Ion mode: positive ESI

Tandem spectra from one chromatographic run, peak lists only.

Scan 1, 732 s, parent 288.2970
Major: 70.0683	88.0795	102.0963	106.0903	245.1275	250.9767	288.2983
Moderate: 71.0949	89.0846	136.9940	156.0913	160.1185	176.9969	178.9709	222.9414	226.2684	248.9997	249.9939	252.9490
Minor: 69.0764	90.0773	117.0131	122.0242	207.0109	220.9710	225.0103	242.1309	270.2890

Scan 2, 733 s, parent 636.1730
Major: 635.1644	636.1633
Minor: 635.4885

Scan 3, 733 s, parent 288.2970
Major: 70.0686	88.0796	106.0901	107.0930	205.0210	250.9747	270.2895	288.2952
Moderate: 69.0733	72.0478	95.0896	102.0944	136.1074	137.1143	151.1240	176.9931	178.9762	178.9929	190.9907	192.9761	203.0119	206.0209	220.9763	222.9428	244.2718	248.9910	250.9989	278.3230

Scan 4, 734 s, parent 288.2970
Major: 70.0686	88.0803	102.0957	106.0911	248.9973	250.9782	270.2822	288.2950
Moderate: 77.0452	103.1014	107.0928	116.0578	135.0977	176.1374	176.9892	179.0046	180.0251	192.9864	197.0799	205.0274	207.0092	225.9889	243.1122	251.1031	252.9534	268.9860
Minor: 133.0204	242.1235

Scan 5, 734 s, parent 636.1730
Major: 635.1653	636.1655

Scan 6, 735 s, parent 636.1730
Major: 635.1653	636.1659
Minor: 634.8260

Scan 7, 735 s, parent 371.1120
Major: 73.0504	230.2537	248.9943	250.9765	252.9547	265.0262	267.0085	268.0058	268.9918	281.0605
Moderate: 74.0533	133.0202	149.0323	149.0512	150.0445	207.0006	207.0371	209.0339	212.2470	222.9467	231.2609	249.9948	251.9751	252.9830	253.9763	269.9816	282.0620	285.0171

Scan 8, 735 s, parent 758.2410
Major: 147.0707	149.0506	221.0911	281.0598	326.9756	341.0281
Moderate: 73.0510	207.0392	267.0057	282.0602	283.0582	299.0695	324.9934	342.0295	355.0814	415.0486
Minor: 148.0719	208.0392	209.0182	222.0954	225.0509	265.0265	268.0056	327.9742	328.9713	343.0266	400.9958	416.0480

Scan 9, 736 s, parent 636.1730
Major: 636.1645
Minor: 109.1054	147.0673	187.1498	203.0678	254.2994	339.2065	346.3571	357.1819	379.2318	420.9778	513.1401	569.0638	623.9525	634.1616

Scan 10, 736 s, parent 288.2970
Major: 70.0688	88.0796	106.0885
Moderate: 85.1077	102.0874	102.0975	103.0920	107.0901	148.0988	222.9390	244.2712	248.9972	250.9802	270.2921	271.2886
Minor: 84.0838	104.0485	117.0620	124.0936	176.0929	179.1480	192.9886	201.9799	202.1040	226.2530	247.0163	252.9564	254.9821

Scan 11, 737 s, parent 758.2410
Major: 147.0705	221.0914	281.0591	326.9747	341.0263
Moderate: 73.0517	149.0506	207.0389	267.0078	282.0605	283.0542	324.9941	342.0273	355.0798	415.0476
Minor: 209.0203	222.0928	225.0513	265.0284	268.9889	299.0679	327.9749	343.0245	356.0792	416.0484

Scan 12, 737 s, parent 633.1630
Major: 633.1663
Minor: 267.0162	317.1284

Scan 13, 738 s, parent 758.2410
Major: 147.0710	221.0917	281.0591	326.9749	341.0266
Moderate: 73.0505	149.0500	207.0395	265.0268	267.0074	282.0599	283.0586	324.9951	327.9738	342.0283	355.0794	415.0475
Minor: 148.0729	150.0498	208.0421	209.0181	222.0920	225.0502	268.9891	299.0697	343.0241	400.9955	416.0484

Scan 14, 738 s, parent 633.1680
Major: 633.1655
Minor: 83.0936	121.1034	127.0042	169.1659	205.1241	221.1723	225.0757	243.2154	250.1788	280.1502	300.3254	305.1945	379.1478	395.2795	411.3080	446.6895	478.3004	483.9736	488.3108	489.5927	499.1453	504.4116	519.3828	592.5420	606.4265	615.4191	617.4720

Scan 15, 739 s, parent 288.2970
Major: 70.0707	88.0800	106.0918	178.9737	270.2857	288.2961
Moderate: 68.0539	71.0729	71.0881	74.0609	102.0963	104.0844	117.0743	150.0766	154.0025	172.9989	180.0041	188.9934	194.1127	203.0007	205.0257	206.0289	225.0158	233.1037	244.2615	244.2798
Minor: 170.0771	226.2610

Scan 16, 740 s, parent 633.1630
Major: 633.1679
Minor: 71.0879	81.0766	120.0898	126.0429	128.1147	135.0901	153.1352	161.0419	179.0715	207.0420	221.1031	244.2871	251.1355	255.1925	269.0163	285.1763	288.1283	339.8867	358.3305	363.2872	369.8506	439.2119	494.3211	509.2910	544.5053	546.4898	586.4797

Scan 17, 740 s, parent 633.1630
Major: 633.1663
Minor: 107.0872	109.1037	110.0741	117.0722	137.1342	156.1501	174.1281	183.1115	188.1591	198.9794	205.0231	223.1104	236.1655	264.2737	272.1364	277.2115	299.1391	316.2094	327.0748	339.1947	343.0278	360.3424	448.1258	467.1419	502.4016	542.0997	570.5402

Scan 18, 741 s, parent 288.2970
Major: 70.0688	88.0789	106.0900	288.2976
Moderate: 85.1071	86.0619	102.0930	120.9998	178.1331	178.9727	226.2632	248.9930	258.1105	261.2407	270.2846
Minor: 79.0562	83.0945	106.9578	123.0806	128.0630	142.0814	176.9841	195.0107	205.0194	206.9940	212.9824	222.9487	227.2077

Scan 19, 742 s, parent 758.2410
Major: 147.0708	221.0910	281.0587	326.9744	341.0265
Moderate: 149.0509	207.0384	265.0267	267.0074	282.0600	283.0554	324.9950	327.9756	342.0265	355.0781	415.0460
Minor: 148.0705	209.0190	222.0940	225.0496	268.9882	299.0707	328.9714	343.0245	359.0368	400.9935	416.0486

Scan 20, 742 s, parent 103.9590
Major: 67.0604	80.0487	89.0485	92.0565	93.0585

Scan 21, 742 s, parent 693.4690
Major: 505.3633	693.4727
Moderate: 97.1054	125.0993	171.1064	211.1002	212.1035	227.1341	437.2269	506.3705
Minor: 83.0896	83.0971	95.0898	109.1020	135.0879	136.0951	185.0746	193.0884	211.1402	249.1192	285.2663	438.2226	483.3842	489.3525	507.3961	549.3419	566.4756	577.6252

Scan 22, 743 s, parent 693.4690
Major: 211.1010	505.3614	693.4745
Moderate: 125.1016	171.1091	227.1375	437.2238	438.2263	483.3778	506.3671
Minor: 79.0564	81.0756	83.0870	95.0949	97.1049	107.0895	127.1042	137.0124	193.0896	201.1767	209.0850	227.1504	228.1363	249.1182	437.2593	485.3974	492.0084	507.3784

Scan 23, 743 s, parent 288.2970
Major: 70.0689	88.0793	106.0903	270.2912	288.2961
Moderate: 68.0574	71.0850	79.0516	100.0849	105.0740	124.0868	156.9830	179.0066	180.9527	205.0158	205.0271	249.0006	249.9947	250.9899	266.9737	271.2928
Minor: 57.0737	62.0622	120.9796	160.0809	203.0530	244.2693	270.3365

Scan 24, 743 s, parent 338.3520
Major: 69.0750	79.0592	81.0721	83.0908	91.0582	93.0753	94.0747	95.0894	97.0697	97.1075	107.0871	109.1049	111.0850	114.0961	121.1056	135.1228
Moderate: 68.0628	72.0863	77.0417	86.0673	92.0632	131.0905	149.1387	164.0443	265.0202	281.0530	296.3368	297.9250

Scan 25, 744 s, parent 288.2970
Major: 70.0683	88.0785	102.0932	106.0886	288.2990
Moderate: 71.0735	79.0636	85.1042	102.0760	105.0675	107.0966	116.0545	161.9697	179.0097	245.2392	250.9767	268.9888	270.2779	271.2877
Minor: 84.0842	107.0643	183.0267	191.0951	194.9685	207.1244	248.9934	269.0294	270.3087

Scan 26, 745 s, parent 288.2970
Major: 70.0657	88.0803	102.0959	106.0904	270.2904	288.2981
Moderate: 56.0540	70.0713	107.0931	133.0142	139.9500	150.0755	179.0011	249.0040	250.9722	250.9846	252.9531	253.9960	271.2866
Minor: 81.0707	86.0642	119.0005	120.0747	126.1323	134.8230	206.0407	244.1170	249.9934

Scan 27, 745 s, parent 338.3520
Major: 69.0730	79.0584	81.0730	83.0532	83.0894	93.0752	95.0910	97.1058	100.0807	107.0894	109.1063	135.1204	298.3131
Moderate: 71.0919	77.0409	80.0525	82.0745	85.1025	86.0672	94.0795	97.0643	98.1104	125.1042	149.1378	169.1457	249.9892	265.0200	296.9345

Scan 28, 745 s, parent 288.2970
Major: 70.0682	88.0798	106.0884	248.9962	288.2985
Moderate: 60.0452	68.0539	71.0843	107.0978	249.0111	250.9736	270.2809
Minor: 83.0937	104.0811	105.0749	106.1209	132.9941	135.0981	142.9939	150.0723	169.0452	178.0659	222.9418	224.0388	224.2532	224.9234	254.2256	267.0046

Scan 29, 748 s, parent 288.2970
Major: 70.0682	88.0801	106.0917	288.2976
Moderate: 86.0589	89.0848	102.0949	107.0933	122.1008	176.9872	205.0236	223.1214	226.2565	248.9919	250.9756	252.9381	254.9258	256.9108	270.2852
Minor: 72.0857	112.1118	149.0863	149.0945	161.0881	178.9692	179.0106	242.2509	242.2685

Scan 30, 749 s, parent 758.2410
Major: 147.0709	221.0912	281.0588	282.0594	326.9745	341.0266
Moderate: 149.0510	207.0388	209.0200	265.0275	267.0067	283.0562	299.0698	324.9953	327.9753	342.0269	343.0244	355.0789	415.0465
Minor: 148.0711	222.0920	225.0520	268.0064	268.9896	400.9951	416.0468

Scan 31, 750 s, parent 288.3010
Major: 70.0682	88.0804	106.0893	248.9975	288.2974
Moderate: 85.0707	102.0992	106.0967	156.9739	178.9681	205.0213	226.2650	246.1112	250.9801	252.9624	270.2906
Minor: 69.0802	71.0918	103.0577	103.0978	109.1081	111.0829	138.9583	176.9967	203.0216	203.9491	244.2779	245.1626

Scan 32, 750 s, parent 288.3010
Major: 70.0684	88.0810	106.0907	107.0969	288.3002
Moderate: 57.0768	85.1057	128.0662	205.0220	224.9132	248.9959	250.9777	270.2878
Minor: 81.0734	82.0581	86.0628	86.0692	92.0606	95.0896	103.0602	103.0988	180.9995	193.9918	240.9552	242.2517	252.9492	253.9724	271.2955

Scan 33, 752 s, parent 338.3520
Major: 256.2715
Moderate: 88.0791	102.0953	257.2750
Minor: 83.0899	116.1121

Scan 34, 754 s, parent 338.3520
Major: 256.2714
Moderate: 88.0792	102.0958	257.2744
Minor: 83.0890	116.1117

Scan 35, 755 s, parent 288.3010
Major: 70.0686	88.0793	102.0940	106.0919	203.0044	205.0243	270.2881	288.2981
Moderate: 71.0894	84.0801	103.0603	113.1154	148.0277	149.0353	150.0158	150.0449	151.0337	162.0426	178.9730	194.9628	212.9747	226.9585	245.2731	248.9973	267.0106
Minor: 149.0196	238.9756	254.9768

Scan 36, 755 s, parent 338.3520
Major: 256.2716
Moderate: 88.0798	102.0962	257.2750
Minor: 74.0626	83.0912	95.0890	97.1049	116.1127	130.1280

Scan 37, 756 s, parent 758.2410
Major: 147.0709	221.0910	281.0586	282.0595	326.9746	341.0261
Moderate: 149.0508	207.0386	265.0277	267.0072	283.0565	299.0688	324.9951	327.9751	342.0267	343.0245	355.0786	415.0467
Minor: 148.0710	208.0394	209.0187	222.0924	225.0495	268.9891	328.9735	356.0790	400.9964	416.0473

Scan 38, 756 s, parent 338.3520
Major: 256.2715
Moderate: 83.0899	88.0798	97.1056	102.0955	257.2740
Minor: 69.0732	81.0741	91.0602	93.0723	95.0889	107.0872	109.1040	116.1109	258.2740

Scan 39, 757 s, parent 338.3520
Major: 256.2716
Moderate: 79.0575	81.0733	83.0894	88.0795	93.0754	95.0909	97.0681	97.1057	102.0970	107.0918	111.0832	153.1338	257.2750
Minor: 71.0891	72.0840	86.0998	91.0592	92.0599	96.0955	100.0789	105.0736	111.1230	116.1099	135.1174	139.1173	258.2798	296.3187

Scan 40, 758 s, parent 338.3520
Major: 93.0752	256.2722
Moderate: 69.0762	79.0584	81.0757	83.0893	88.0793	91.0561	95.0893	97.0707	97.1055	100.0781	102.0970	107.0913	111.0855	121.1062	257.2736
Minor: 71.0883	86.0654	109.1052	114.0956	121.0729	135.1194	149.1379	165.1335	172.1761	248.9979	296.3044

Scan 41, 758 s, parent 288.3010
Major: 70.0672	88.0795	106.0909	149.0354	162.0444	248.9905	288.2996
Moderate: 71.0898	85.1064	102.0959	108.0064	109.0133	110.0175	136.0230	141.0704	148.0286	150.0359	163.0431	203.0083	205.0225	206.0204	207.0075	244.2664	270.2864
Minor: 145.0114	150.0747	178.9766	179.0149

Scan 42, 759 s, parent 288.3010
Major: 70.0688	88.0793	102.0941	106.0907	149.0355	162.0400	288.2985
Moderate: 109.0137	121.0192	148.0283	163.0391	194.0072	205.0250	222.9554	244.2775	248.9905	250.9741	270.2866
Minor: 85.1081	107.9741	136.0356	141.9813	152.0193	165.0713	178.0745	179.0094	192.9931	236.1512

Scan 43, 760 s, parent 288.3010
Major: 70.0700	88.0801	102.0944	106.0920	149.0335	162.0435	288.2987
Moderate: 71.0881	85.1055	89.0733	103.0579	114.1154	121.0144	149.1026	150.0360	158.9588	179.0009	203.0092	205.0243	248.9846	250.9753	252.9466	270.2899	271.2963
Minor: 90.0183	172.0901	204.1460	248.9962

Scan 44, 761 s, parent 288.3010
Major: 70.0693	88.0800	106.0893	149.0374	288.2991
Moderate: 102.0975	107.0913	150.0443	151.1315	162.0338	162.0454	178.9640	205.0276	222.9464	249.0012	250.9816	252.9632	270.2834
Minor: 85.1043	89.0818	103.0583	105.0758	109.0137	178.9746	179.9986	183.0901	226.2589	281.0551

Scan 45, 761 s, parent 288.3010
Major: 70.0691	88.0800	106.0913	288.3025
Moderate: 85.1056	86.0665	89.0865	102.0955	103.0618	143.0813	149.0383	162.0452	178.9686	194.9948	205.0282	226.2562	248.9966	250.0018	252.9516	270.2882
Minor: 141.9851	144.0853	147.1242	194.9703	196.9839	224.0609	236.9523	250.9843

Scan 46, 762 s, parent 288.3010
Major: 70.0693	88.0798	106.0907	248.9982	250.9755	288.3011
Moderate: 57.0758	71.0690	119.0945	121.9199	205.0265	250.0043	270.3006	271.2919
Minor: 85.1081	90.0822	103.0931	132.9875	135.0941	146.1051	149.0450	156.9994	179.0099	192.9862	204.0067	222.9456	226.2562	252.9576

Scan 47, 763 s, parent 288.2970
Major: 70.0660	88.0794	102.0946	106.0908	248.9959	270.2846	288.2964
Moderate: 70.0747	71.0720	85.1051	89.0838	107.0946	116.9892	117.0713	124.0882	150.0331	194.9858	205.0314	222.9448	223.0354	244.2739	250.9732	250.9939	267.0042
Minor: 144.0880	168.9720	176.9880	199.0569

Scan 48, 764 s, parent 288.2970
Major: 88.0800	106.0918	248.9981	288.2982
Moderate: 70.0688	71.0848	71.0922	102.0945	117.0696	205.0186	205.0310	222.9457	223.0274	250.9818	251.9785	270.2903
Minor: 57.0730	89.0837	128.0561	149.0372	178.9740	181.1144	191.0979	203.0091	206.0233	206.9996	250.0017	250.9649

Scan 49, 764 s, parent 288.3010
Major: 70.0697	88.0799	106.0910	195.0001	248.9986	267.0060	288.2995
Moderate: 71.0901	85.1047	86.1114	89.0849	102.0944	103.1012	107.0969	110.0675	162.0467	163.0462	178.9673	203.0078	205.0090	207.0009	250.9872	252.9555	270.2858
Minor: 85.0521	120.0938	125.0916	142.0862

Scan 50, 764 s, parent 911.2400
Major: 911.2377
Minor: 283.0548	342.0309	343.0280

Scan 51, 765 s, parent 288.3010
Major: 70.0693	88.0799	106.0893	205.0193	270.2850	288.2993
Moderate: 89.0843	102.0961	123.0938	162.0458	203.0155	207.0041	213.0019	222.9462	244.1142	244.2814	244.3069	246.1786	248.9848	248.9976	250.9713	252.9470	271.2888
Minor: 85.1096	102.9716	179.0048	192.9881	250.0017
